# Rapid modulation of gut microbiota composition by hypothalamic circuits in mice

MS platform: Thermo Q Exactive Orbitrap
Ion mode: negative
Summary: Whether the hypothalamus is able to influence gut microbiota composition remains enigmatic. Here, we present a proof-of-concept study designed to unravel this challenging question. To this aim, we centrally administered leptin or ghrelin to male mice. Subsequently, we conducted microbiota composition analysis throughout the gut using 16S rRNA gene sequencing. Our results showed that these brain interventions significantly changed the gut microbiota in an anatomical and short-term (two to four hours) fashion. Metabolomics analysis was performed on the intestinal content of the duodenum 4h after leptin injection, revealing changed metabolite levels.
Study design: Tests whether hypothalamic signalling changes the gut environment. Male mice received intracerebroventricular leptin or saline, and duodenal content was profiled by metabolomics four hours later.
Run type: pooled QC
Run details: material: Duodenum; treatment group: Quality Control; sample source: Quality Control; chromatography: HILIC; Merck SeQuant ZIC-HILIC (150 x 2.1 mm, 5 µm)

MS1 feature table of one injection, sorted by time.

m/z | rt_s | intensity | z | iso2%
167.0474 | 1738 | 2.2e4 | - | -
182.9822 | 1741 | 4.3e5 | - | -
90.9805 | 1741 | 2.1e5 | - | -
193.8548 | 1741 | 8.0e4 | - | -
137.0003 | 1741 | 4.5e4 | - | -
228.9004 | 1741 | 3.7e4 | - | -
316.9102 | 1741 | 3.7e4 | - | -
175.0032 | 1741 | 3.5e4 | - | -
132.9930 | 1744 | 6.7e5 | - | -
259.8158 | 1744 | 3.7e5 | - | -
180.9006 | 1744 | 3.0e5 | - | -
182.8976 | 1744 | 1.1e5 | - | -
91.0165 | 1744 | 7.3e4 | - | -
213.8799 | 1744 | 5.2e4 | - | -
158.0105 | 1744 | 5.2e4 | - | -
183.8493 | 1744 | 4.7e4 | - | -
224.8276 | 1744 | 4.7e4 | - | -
222.8962 | 1744 | 4.5e4 | - | -
181.9006 | 1744 | 4.3e4 | - | -
193.0363 | 1744 | 4.2e4 | - | -
154.8819 | 1744 | 3.6e4 | - | -
312.1716 | 1744 | 3.6e4 | - | -
91.0232 | 1744 | 3.1e4 | - | -
237.9503 | 1744 | 3.1e4 | - | -
183.0105 | 1744 | 2.8e4 | - | -
120.0216 | 1744 | 2.7e4 | - | -
295.2277 | 1744 | 2.6e4 | - | -
255.0098 | 1744 | 2.6e4 | - | -
305.8759 | 1747 | 1.1e5 | - | -
112.9909 | 1747 | 7.8e4 | - | -
92.0106 | 1747 | 6.3e4 | - | -
191.0203 | 1747 | 4.3e4 | - | -
275.9058 | 1747 | 3.2e4 | - | -
144.0678 | 1747 | 3.1e4 | - | -
258.9428 | 1747 | 3.0e4 | - | -
136.0357 | 1747 | 2.7e4 | - | -
115.0162 | 1750 | 5.6e4 | - | -
204.9324 | 1750 | 3.5e4 | - | -
210.9695 | 1750 | 3.0e4 | - | -
299.9184 | 1750 | 2.4e4 | - | -
187.8727 | 1754 | 7.8e4 | - | -
129.9375 | 1754 | 3.7e4 | - | -
209.9347 | 1754 | 2.9e4 | - | -
161.8435 | 1757 | 2.8e5 | - | -
146.9732 | 1757 | 6.9e4 | - | -
197.0438 | 1757 | 3.9e4 | - | -
102.9497 | 1757 | 3.3e4 | - | -
160.8362 | 1760 | 5.6e4 | - | -
119.9503 | 1760 | 4.5e4 | - | -
222.8302 | 1760 | 4.2e4 | - | -
129.0400 | 1760 | 3.9e4 | - | -
183.0051 | 1763 | 1.0e5 | - | -
216.8813 | 1766 | 2.3e5 | - | -
182.9763 | 1766 | 1.3e5 | - | -
159.8463 | 1766 | 1.1e5 | - | -
138.8613 | 1766 | 4.2e4 | - | -
329.1527 | 1766 | 2.4e4 | - | -
132.9930 | 1770 | 7.1e5 | - | -
183.0550 | 1770 | 6.2e4 | - | -
246.9270 | 1770 | 3.8e4 | - | -
160.9164 | 1770 | 3.0e4 | - | -
117.9299 | 1770 | 2.8e4 | - | -
91.0279 | 1773 | 2.0e5 | - | -
332.9158 | 1776 | 2.8e4 | - | -
742.5395 | 1776 | 1.9e4 | - | -
63.9925 | 1779 | 1.0e5 | - | -
280.8538 | 1779 | 3.4e4 | - | -
142.0520 | 1779 | 3.3e4 | - | -
161.9145 | 1779 | 2.7e4 | - | -
375.2756 | 1779 | 2.4e4 | - | -
186.8925 | 1782 | 7.2e4 | - | -
125.0368 | 1782 | 3.5e4 | - | -
154.9327 | 1782 | 3.0e4 | - | -
102.0206 | 1786 | 2.5e4 | - | -
132.9930 | 1789 | 7.1e5 | - | -
83.0255 | 1789 | 3.7e5 | - | -
146.9608 | 1789 | 5.6e4 | - | -
115.0413 | 1789 | 3.0e4 | - | -
121.0420 | 1789 | 2.7e4 | - | -
138.0320 | 1792 | 9.3e4 | - | -
140.9817 | 1795 | 3.4e4 | - | -
174.9649 | 1795 | 2.5e4 | - | -
253.8348 | 1798 | 3.9e4 | - | -
133.9965 | 1798 | 2.9e4 | - | -
82.9724 | 1802 | 4.0e5 | - | -
84.9912 | 1802 | 1.7e5 | - | -
90.9812 | 1802 | 1.7e5 | - | -
70.9461 | 1802 | 1.1e5 | - | -
112.9909 | 1802 | 8.5e4 | - | -
61.9902 | 1802 | 5.6e4 | - | -
303.0831 | 1802 | 3.5e4 | - | -
188.8891 | 1802 | 3.0e4 | - | -
182.9234 | 1805 | 7.1e4 | - | -
137.0002 | 1805 | 4.4e4 | - | -
140.9769 | 1805 | 2.4e4 | - | -
246.9270 | 1805 | 2.3e4 | - | -
136.0357 | 1805 | 2.2e4 | - | -
148.0165 | 1805 | 1.9e4 | - | -
140.0114 | 1808 | 5.7e4 | - | -
90.9896 | 1808 | 2.9e4 | - | -
